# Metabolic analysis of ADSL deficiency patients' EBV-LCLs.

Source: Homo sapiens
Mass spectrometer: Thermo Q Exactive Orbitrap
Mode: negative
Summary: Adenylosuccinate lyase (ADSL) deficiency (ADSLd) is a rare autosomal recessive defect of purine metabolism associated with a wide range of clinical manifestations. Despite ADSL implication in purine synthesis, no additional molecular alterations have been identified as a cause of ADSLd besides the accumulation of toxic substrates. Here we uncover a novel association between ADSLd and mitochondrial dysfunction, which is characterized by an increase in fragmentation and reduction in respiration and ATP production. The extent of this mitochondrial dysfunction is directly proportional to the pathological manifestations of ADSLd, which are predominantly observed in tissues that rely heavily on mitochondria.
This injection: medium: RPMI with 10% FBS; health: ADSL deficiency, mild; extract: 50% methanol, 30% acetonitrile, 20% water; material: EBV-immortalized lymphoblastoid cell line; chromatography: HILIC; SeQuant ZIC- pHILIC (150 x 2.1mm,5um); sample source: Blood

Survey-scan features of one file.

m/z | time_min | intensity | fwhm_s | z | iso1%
255.233 | 1.35 | 6.2e6 | 11 | 1 | 17
820.573 | 1.35 | 4.5e6 | 21 | 1 | 52
277.145 | 1.35 | 2.6e6 | 9 | 1 | 16
846.589 | 1.35 | 1.9e6 | 21 | 1 | 53
818.557 | 1.35 | 1.2e6 | 16 | 1 | 48
303.145 | 1.37 | 2.6e6 | 9 | 1 | 15
792.541 | 1.37 | 2.4e6 | 19 | 1 | 45
227.202 | 1.37 | 1.2e6 | 10 | 1 | 17
251.096 | 1.37 | 1.1e6 | 8 | 1 | 11
794.556 | 1.37 | 9.9e5 | 20 | 1 | 45
199.170 | 1.39 | 1.7e6 | 9 | 1 | 13
436.246 | 1.39 | 9.8e5 | 13 | 1 | 27
374.245 | 1.41 | 1.1e7 | 11 | 1 | 23
395.244 | 1.43 | 1.2e7 | 11 | 1 | 25
763.563 | 1.43 | 1.3e6 | 16 | 1 | 46
157.123 | 1.45 | 2.5e6 | 37 | - | -
333.092 | 1.49 | 1.2e7 | 8 | 1 | 16
192.049 | 1.49 | 5.8e6 | 8 | 1 | 10
289.102 | 1.49 | 1.2e6 | 8 | 1 | 16
242.176 | 1.54 | 1.4e6 | 8 | 1 | 14
165.041 | 1.54 | 1.2e6 | 23 | - | -
171.103 | 1.60 | 1.0e6 | 8 | 1 | 11
237.125 | 1.62 | 8.0e6 | 14 | 1 | 13
190.054 | 1.64 | 6.8e6 | 5 | 1 | 7
202.109 | 1.64 | 1.4e6 | 4 | - | -
135.045 | 1.64 | 9.9e5 | 6 | - | -
192.067 | 1.64 | 8.7e5 | 5 | - | -
84.009 | 1.68 | 9.9e5 | 53 | - | -
169.098 | 1.70 | 2.9e6 | 19 | 1 | 8
121.030 | 1.73 | 1.1e6 | 57 | - | -
218.103 | 1.75 | 4.6e6 | 10 | 1 | 10
102.056 | 1.75 | 9.3e5 | 30 | - | -
94.981 | 1.77 | 6.3e6 | 42 | - | -
87.045 | 1.77 | 1.4e6 | 44 | - | -
116.929 | 1.79 | 1.3e6 | 40 | - | -
143.916 | 1.79 | 7.8e5 | 23 | - | -
75.009 | 1.87 | 2.7e6 | 5 | - | -
75.009 | 1.94 | 3.1e7 | 5 | - | -
91.022 | 1.94 | 2.0e6 | 49 | - | -
75.009 | 1.96 | 4.1e7 | 5 | - | -
84.009 | 2.00 | 8.9e5 | 15 | - | -
75.009 | 2.04 | 7.0e7 | 5 | - | -
75.009 | 2.08 | 8.6e7 | 5 | - | -
103.999 | 2.08 | 7.7e5 | 26 | - | -
75.009 | 2.19 | 8.2e7 | 10 | - | -
171.012 | 2.21 | 1.4e6 | 10 | 1 | 9
84.009 | 2.21 | 8.7e5 | 55 | - | -
115.077 | 2.23 | 2.1e6 | 19 | - | -
121.030 | 2.23 | 1.1e6 | 13 | - | -
190.054 | 2.29 | 1.4e6 | 6 | 1 | 7
172.958 | 2.31 | 1.5e6 | 45 | - | -
138.020 | 2.31 | 9.8e5 | 12 | - | -
75.009 | 2.33 | 9.1e7 | 14 | 1 | 3
194.906 | 2.37 | 7.7e5 | 31 | - | -
75.009 | 2.44 | 8.0e7 | 6 | - | -
93.035 | 2.46 | 4.2e6 | 113 | 1 | 8
75.009 | 2.50 | 4.0e7 | 5 | 1 | 3
94.981 | 2.50 | 6.6e6 | 51 | - | -
91.022 | 2.50 | 2.2e6 | 40 | 1 | 4
115.077 | 2.52 | 2.5e6 | 509 | - | -
138.020 | 2.52 | 1.1e6 | 69 | - | -
114.936 | 2.52 | 1.0e6 | 8 | - | -
130.931 | 2.52 | 9.7e5 | 10 | - | -
154.087 | 2.52 | 8.6e5 | 9 | 1 | 8
237.125 | 2.54 | 1.3e7 | 7 | 1 | 13
123.902 | 2.54 | 1.0e6 | 62 | - | -
121.030 | 2.56 | 9.3e6 | 5 | 1 | 8
190.054 | 2.56 | 7.4e6 | 5 | 1 | 8
135.045 | 2.56 | 3.7e6 | 5 | - | -
176.039 | 2.56 | 2.6e6 | 4 | - | -
87.045 | 2.56 | 2.1e6 | 67 | 1 | 5
353.049 | 2.56 | 2.0e6 | 5 | 1 | 20
129.056 | 2.56 | 1.4e6 | 6 | - | -
178.051 | 2.56 | 1.3e6 | 4 | 1 | 9
192.067 | 2.56 | 1.3e6 | 7 | 1 | 11
173.045 | 2.56 | 1.0e6 | 5 | - | -
186.114 | 2.56 | 8.3e5 | 5 | - | -
121.041 | 2.58 | 3.3e6 | 5 | - | -
137.036 | 2.58 | 2.6e6 | 6 | 1 | 7
85.030 | 2.58 | 1.2e6 | 8 | - | -
191.083 | 2.58 | 9.3e5 | 6 | - | -
116.929 | 2.64 | 8.8e5 | 74 | - | -
168.067 | 2.69 | 9.7e5 | 8 | 1 | 9
91.022 | 2.71 | 1.7e6 | 5 | - | -
194.906 | 2.71 | 8.4e5 | 57 | - | -
93.035 | 2.77 | 3.4e6 | 9 | - | -
87.009 | 2.77 | 8.0e5 | 20 | - | -
218.103 | 2.86 | 5.8e6 | 23 | 1 | 10
130.051 | 2.90 | 1.2e6 | 9 | 1 | 7
93.035 | 2.96 | 3.7e6 | 19 | - | -
89.025 | 2.98 | 3.3e6 | 11 | - | -
166.018 | 3.07 | 7.7e5 | 10 | 1 | 4
87.045 | 3.09 | 1.4e6 | 13 | - | -
89.025 | 3.13 | 9.5e6 | 9 | - | -
134.047 | 3.17 | 1.5e6 | 14 | 1 | 6
91.022 | 3.19 | 1.9e6 | 29 | - | -
90.028 | 3.19 | 7.3e5 | 6 | - | -
160.062 | 3.21 | 1.7e6 | 24 | 1 | 7
181.051 | 3.24 | 1.8e6 | 23 | 1 | 10
93.035 | 3.26 | 3.8e6 | 10 | - | -
172.958 | 3.26 | 2.0e6 | 42 | - | -
87.045 | 3.26 | 1.4e6 | 24 | - | -
89.024 | 3.32 | 4.9e7 | 11 | 1 | 0
89.025 | 3.34 | 5.0e7 | 5 | 1 | 0
90.028 | 3.34 | 1.9e6 | 11 | 1 | 1
187.042 | 3.34 | 1.0e6 | 19 | 1 | 5
89.024 | 3.38 | 4.8e7 | 23 | 1 | 3
94.981 | 3.38 | 7.3e6 | 24 | - | -
93.035 | 3.40 | 4.2e6 | 25 | - | -
121.030 | 3.40 | 1.0e6 | 35 | - | -
84.009 | 3.45 | 7.4e5 | 6 | - | -
100.986 | 3.47 | 1.9e6 | 34 | - | -
146.966 | 3.61 | 2.3e6 | 21 | - | -
164.072 | 3.70 | 3.1e6 | 16 | 1 | 10
87.045 | 3.70 | 1.4e6 | 9 | - | -
213.013 | 3.87 | 9.9e5 | 16 | 1 | 7
91.022 | 3.89 | 2.0e6 | 10 | - | -
89.025 | 3.91 | 5.6e6 | 63 | - | -
84.009 | 3.93 | 8.2e5 | 9 | - | -
279.060 | 3.95 | 8.1e5 | 25 | - | -
150.017 | 3.97 | 1.4e6 | 32 | - | -
217.083 | 4.01 | 1.2e6 | 29 | - | -
91.022 | 4.03 | 1.8e6 | 9 | 1 | 4
128.035 | 4.06 | 7.7e7 | 29 | 1 | 6
130.087 | 4.06 | 1.9e6 | 8 | - | -
302.001 | 4.06 | 1.4e6 | 27 | - | -
84.009 | 4.06 | 7.6e5 | 9 | - | -
91.022 | 4.12 | 1.8e6 | 6 | - | -
84.009 | 4.14 | 7.7e5 | 52 | - | -
138.020 | 4.22 | 9.9e5 | 10 | - | -
93.035 | 4.24 | 3.9e6 | 48 | - | -
131.091 | 4.29 | 7.9e5 | 11 | 1 | 6
146.046 | 4.39 | 1.6e7 | 30 | 1 | 6
166.054 | 4.48 | 3.4e6 | 95 | - | -
91.022 | 4.50 | 1.9e6 | 23 | - | -
102.020 | 4.62 | 4.1e6 | 13 | - | -
130.087 | 4.69 | 1.2e7 | 42 | 1 | 0
91.022 | 4.69 | 2.0e6 | 40 | - | -
131.091 | 4.69 | 7.8e5 | 16 | - | -
102.020 | 4.75 | 4.2e6 | 16 | 1 | 4
93.035 | 4.75 | 3.9e6 | 90 | - | -
94.981 | 4.77 | 7.8e6 | 27 | - | -
87.045 | 4.79 | 1.4e6 | 30 | - | -
148.044 | 4.92 | 1.7e6 | 19 | 1 | 5
94.981 | 5.07 | 8.1e6 | 23 | - | -
166.054 | 5.19 | 3.5e6 | 29 | - | -
87.045 | 5.21 | 1.4e6 | 13 | - | -
151.026 | 5.26 | 2.2e6 | 23 | 1 | 5
166.054 | 5.28 | 3.4e6 | 13 | - | -
91.022 | 5.28 | 1.7e6 | 8 | - | -
100.986 | 5.30 | 1.9e6 | 145 | - | -
87.045 | 5.32 | 1.4e6 | 23 | - | -
94.981 | 5.36 | 8.1e6 | 9 | - | -
194.906 | 5.49 | 8.6e5 | 131 | - | -
94.981 | 5.59 | 8.3e6 | 5 | - | -
91.022 | 5.62 | 1.9e6 | 35 | - | -
84.009 | 5.62 | 7.4e5 | 39 | 1 | 5
94.981 | 5.64 | 8.2e6 | 10 | - | -
172.958 | 5.66 | 3.0e6 | 96 | - | -
166.054 | 5.74 | 3.4e6 | 16 | - | -
87.045 | 5.76 | 1.3e6 | 6 | - | -
94.981 | 5.81 | 8.2e6 | 24 | - | -
166.054 | 5.85 | 3.4e6 | 6 | - | -
80.917 | 5.87 | 8.1e5 | 16 | - | -
116.072 | 6.02 | 2.7e6 | 23 | 1 | 6
93.035 | 6.06 | 3.8e6 | 114 | - | -
91.022 | 6.06 | 1.9e6 | 10 | - | -
124.122 | 6.10 | 2.3e7 | 23 | 1 | 6
166.054 | 6.10 | 3.3e6 | 39 | - | -
123.902 | 6.14 | 1.2e6 | 19 | - | -
91.022 | 6.16 | 1.9e6 | 5 | - | -
87.045 | 6.16 | 1.4e6 | 11 | - | -
96.970 | 6.20 | 1.8e6 | 8 | - | -
91.022 | 6.33 | 1.9e6 | 10 | - | -
138.020 | 6.33 | 9.2e5 | 35 | - | -
96.970 | 6.35 | 6.6e6 | 8 | - | -
89.025 | 6.41 | 1.5e6 | 15 | - | -
96.970 | 6.43 | 1.2e7 | 5 | - | -
167.837 | 6.45 | 3.4e6 | 28 | - | -
171.831 | 6.45 | 2.0e6 | 26 | - | -
187.038 | 6.45 | 9.5e5 | 18 | 1 | 5
84.009 | 6.45 | 7.8e5 | 39 | - | -
169.834 | 6.47 | 4.0e6 | 26 | - | -
134.895 | 6.50 | 4.5e6 | 28 | - | -
114.056 | 6.54 | 1.5e7 | 23 | 1 | 5
170.833 | 6.60 | 2.4e6 | 35 | - | -
92.928 | 6.60 | 1.8e6 | 13 | - | -
192.088 | 6.62 | 5.7e6 | 29 | 1 | 7
168.836 | 6.62 | 1.6e6 | 33 | - | -
132.868 | 6.64 | 5.7e6 | 53 | - | -
134.865 | 6.64 | 3.9e6 | 51 | - | -
136.892 | 6.64 | 1.5e6 | 38 | - | -
172.830 | 6.64 | 1.2e6 | 34 | - | -
96.970 | 6.66 | 2.4e7 | 14 | - | -
135.030 | 6.68 | 2.2e7 | 28 | 1 | 5
136.863 | 6.68 | 1.4e6 | 53 | - | -
134.895 | 6.75 | 3.4e6 | 11 | - | -
209.934 | 6.79 | 1.5e6 | 13 | 1 | 11
208.935 | 6.81 | 1.5e7 | 14 | 1 | 0
92.928 | 6.81 | 3.9e6 | 11 | - | -
